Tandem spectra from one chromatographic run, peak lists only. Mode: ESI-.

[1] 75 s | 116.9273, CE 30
90.0082 27
99.9246 225
116.9271 999

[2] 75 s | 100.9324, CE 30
72.1995 20
100.9323 999

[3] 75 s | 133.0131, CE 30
71.0125 317
72.9919 60
115.0027 999
121.9187 62
133.0131 149

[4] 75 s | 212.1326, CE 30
92.0493 308
136.0427 218
141.0005 328
146.0965 459
148.1122 999
156.0117 181

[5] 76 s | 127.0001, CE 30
78.0585 812
90.4857 862
104.4424 776
105.6151 999

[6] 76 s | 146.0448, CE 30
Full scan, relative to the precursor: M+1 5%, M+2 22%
102.0549 999
106.9597 118
128.0341 254
146.0456 174

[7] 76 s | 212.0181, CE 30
92.0493 281
134.0274 65
136.0428 233
141.0004 295
146.0965 472
148.1122 999
156.0118 203

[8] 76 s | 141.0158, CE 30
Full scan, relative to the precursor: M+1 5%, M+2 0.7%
71.8000 286
131.3946 321
141.0187 999

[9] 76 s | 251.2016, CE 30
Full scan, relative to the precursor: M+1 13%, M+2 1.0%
220.2298 7
233.1898 9
251.2016 999

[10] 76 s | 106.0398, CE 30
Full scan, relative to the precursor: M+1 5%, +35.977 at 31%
72.9626 32
79.0288 46
83.0147 35
106.0398 999

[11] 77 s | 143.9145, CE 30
99.9245 999
143.9148 57

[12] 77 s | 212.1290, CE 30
92.0493 293
134.0267 60
136.0426 200
141.0005 255
146.0965 414
148.1122 999
156.0115 178

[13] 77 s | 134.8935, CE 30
96.1752 16
119.5029 17
134.8936 999

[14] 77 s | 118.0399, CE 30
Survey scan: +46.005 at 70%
91.0290 378
100.9249 304
118.0398 999

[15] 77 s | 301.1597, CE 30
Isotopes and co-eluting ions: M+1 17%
217.8595 39
257.2272 18
286.1365 300
301.1600 999

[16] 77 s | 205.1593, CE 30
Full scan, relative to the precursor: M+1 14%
205.1136 5
205.1593 999
205.2043 9

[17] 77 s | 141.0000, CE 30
123.9989 999
128.8978 901

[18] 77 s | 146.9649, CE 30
116.7813 999

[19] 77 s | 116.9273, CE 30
73.0283 9
90.0085 26
99.9246 206
116.9271 999

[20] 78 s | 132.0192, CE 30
77.0130 480
88.0390 999
91.0289 488
100.8647 138
115.0022 172
132.0193 176

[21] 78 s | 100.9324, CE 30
86.9418 18
88.0236 17
100.9323 999

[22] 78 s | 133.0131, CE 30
71.0126 443
89.0229 70
115.0025 999
120.0574 62
133.0130 277

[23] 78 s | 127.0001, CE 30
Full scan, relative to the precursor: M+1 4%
74.0586 758
80.0143 943
82.9664 762
102.0747 809
105.0774 999

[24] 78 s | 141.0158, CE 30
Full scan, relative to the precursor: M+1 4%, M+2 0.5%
81.9049 239
100.0468 216
141.0197 999

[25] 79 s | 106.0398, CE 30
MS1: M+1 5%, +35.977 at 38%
106.0399 999

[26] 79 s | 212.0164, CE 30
92.0494 315
136.0428 200
141.0005 283
146.0966 487
148.1122 999
156.0115 196
212.0127 81

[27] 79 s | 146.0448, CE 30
80.5002 100
100.2045 111
102.0550 999
128.0339 506
142.2389 128

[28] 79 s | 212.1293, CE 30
92.0493 303
134.0271 55
136.0427 189
141.0005 260
146.0965 478
148.1122 999
156.0114 215

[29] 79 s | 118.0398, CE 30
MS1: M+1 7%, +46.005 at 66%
91.0290 632
100.9248 317
118.0401 999

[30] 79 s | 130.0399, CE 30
86.9358 109
89.0132 347
130.0401 999

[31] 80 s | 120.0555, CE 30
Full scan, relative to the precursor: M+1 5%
80.0440 59
83.6801 50
110.6628 52
120.0555 999

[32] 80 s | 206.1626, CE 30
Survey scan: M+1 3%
206.1627 999

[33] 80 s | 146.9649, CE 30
72.5657 863
136.8751 999

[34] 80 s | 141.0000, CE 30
89.9534 710
91.9707 678
114.0082 999

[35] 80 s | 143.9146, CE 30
89.8944 43
99.9246 999
143.9147 89

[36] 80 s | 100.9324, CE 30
90.5895 26
100.9323 999

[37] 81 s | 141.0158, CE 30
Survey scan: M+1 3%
82.0459 181
88.7946 183
96.2592 234
141.0198 999

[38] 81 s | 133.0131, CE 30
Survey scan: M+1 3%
71.0125 367
72.9922 63
91.0289 61
115.0026 999
133.0127 356

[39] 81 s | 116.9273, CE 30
90.0083 31
99.9245 228
116.9269 999

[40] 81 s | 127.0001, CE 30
90.5479 999

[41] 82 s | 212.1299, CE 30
92.0493 270
134.0270 53
136.0429 198
141.0005 308
146.0965 403
148.1122 999
156.0113 221

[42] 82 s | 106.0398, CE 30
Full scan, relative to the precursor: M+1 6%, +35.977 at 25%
88.2048 25
98.7915 27
98.7987 28
106.0399 999

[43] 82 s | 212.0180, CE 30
92.0493 273
136.0428 183
141.0005 302
146.0965 469
148.1122 999
156.0118 234

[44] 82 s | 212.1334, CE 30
92.0493 298
134.0269 62
136.0427 233
141.0004 295
146.0965 464
148.1122 999
156.0113 209

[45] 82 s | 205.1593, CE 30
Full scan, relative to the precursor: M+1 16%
205.1138 5
205.1593 999
205.2045 9

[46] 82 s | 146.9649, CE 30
80.8108 967
127.6980 999
138.1551 830

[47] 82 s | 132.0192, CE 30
77.0131 301
88.0392 999
91.0286 596
122.1028 130
122.1141 131

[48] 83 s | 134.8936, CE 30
129.2295 15
134.8936 999

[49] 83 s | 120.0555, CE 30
79.0289 69
88.0528 51
120.0554 999

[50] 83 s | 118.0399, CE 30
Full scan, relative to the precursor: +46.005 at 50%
91.0290 564
100.9245 391
112.1306 68
118.0400 999

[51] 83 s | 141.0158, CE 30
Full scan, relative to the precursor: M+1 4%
114.2012 165
121.8544 178
130.4406 188
141.0193 999

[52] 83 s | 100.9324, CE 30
90.3245 21
100.9323 999

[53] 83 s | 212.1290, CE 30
92.0494 276
136.0428 252
141.0004 291
146.0965 454
148.1122 999
156.0116 204

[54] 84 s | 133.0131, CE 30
71.0126 498
115.0025 999
133.0131 155

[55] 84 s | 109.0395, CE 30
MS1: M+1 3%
82.0284 399
109.0394 999

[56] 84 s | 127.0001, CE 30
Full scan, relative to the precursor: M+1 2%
119.2158 999

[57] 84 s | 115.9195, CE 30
84.8908 114
89.0134 999
91.0403 103
106.0353 108
115.9198 741

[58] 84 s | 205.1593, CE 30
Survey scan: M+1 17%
99.0051 5
162.8925 6
205.1593 999

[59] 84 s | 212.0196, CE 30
92.0493 289
136.0427 211
141.0004 306
146.0965 461
148.1121 999
156.0115 190

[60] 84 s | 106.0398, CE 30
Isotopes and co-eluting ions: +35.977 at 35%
72.4333 26
78.2066 25
106.0399 999

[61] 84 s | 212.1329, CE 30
92.0493 274
134.0270 64
136.0427 246
141.0005 328
146.0965 488
148.1122 999
156.0116 243
212.1366 73

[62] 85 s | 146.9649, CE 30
104.1112 830
111.9026 999

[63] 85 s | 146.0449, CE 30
102.0548 999
105.9150 191
128.0341 287
146.0454 192

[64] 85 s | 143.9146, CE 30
99.9246 999
143.9150 135

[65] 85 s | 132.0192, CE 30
77.0132 477
88.0389 999
91.0291 273
105.0445 168
115.0023 138

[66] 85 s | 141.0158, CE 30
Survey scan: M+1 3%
82.8458 462
100.8367 544
141.0193 999

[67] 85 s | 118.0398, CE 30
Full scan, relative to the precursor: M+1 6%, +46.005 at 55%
91.0291 464
100.9249 313
118.0401 999

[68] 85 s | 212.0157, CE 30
92.0492 270
136.0426 194
141.0004 343
146.0963 452
148.1121 999
156.0113 213

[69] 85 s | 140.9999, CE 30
70.4152 999

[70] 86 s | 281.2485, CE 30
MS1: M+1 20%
70.3103 12
281.2487 999

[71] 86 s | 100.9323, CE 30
92.7977 18
100.9323 999

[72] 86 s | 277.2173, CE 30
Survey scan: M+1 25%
117.9467 11
127.0005 17
189.1338 12
219.1676 25
220.8736 10
233.2274 13
277.2173 999

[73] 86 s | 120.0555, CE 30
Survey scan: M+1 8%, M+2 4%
79.0291 53
120.0554 999

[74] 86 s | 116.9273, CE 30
90.0083 28
99.9245 231
116.9271 999

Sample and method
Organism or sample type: Homo sapiens
MS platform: Thermo Q Exactive HF hybrid Orbitrap
Study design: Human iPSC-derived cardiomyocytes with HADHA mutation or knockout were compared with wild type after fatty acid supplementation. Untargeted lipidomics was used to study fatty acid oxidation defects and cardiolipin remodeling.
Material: iPSC-derived cardiomyocytes
Method: reversed phase C18, negative mode
Treatment: fatty acid supplementation
Genotype: HADHA mutant
Mass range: lowmz
Time: 12 days
Study: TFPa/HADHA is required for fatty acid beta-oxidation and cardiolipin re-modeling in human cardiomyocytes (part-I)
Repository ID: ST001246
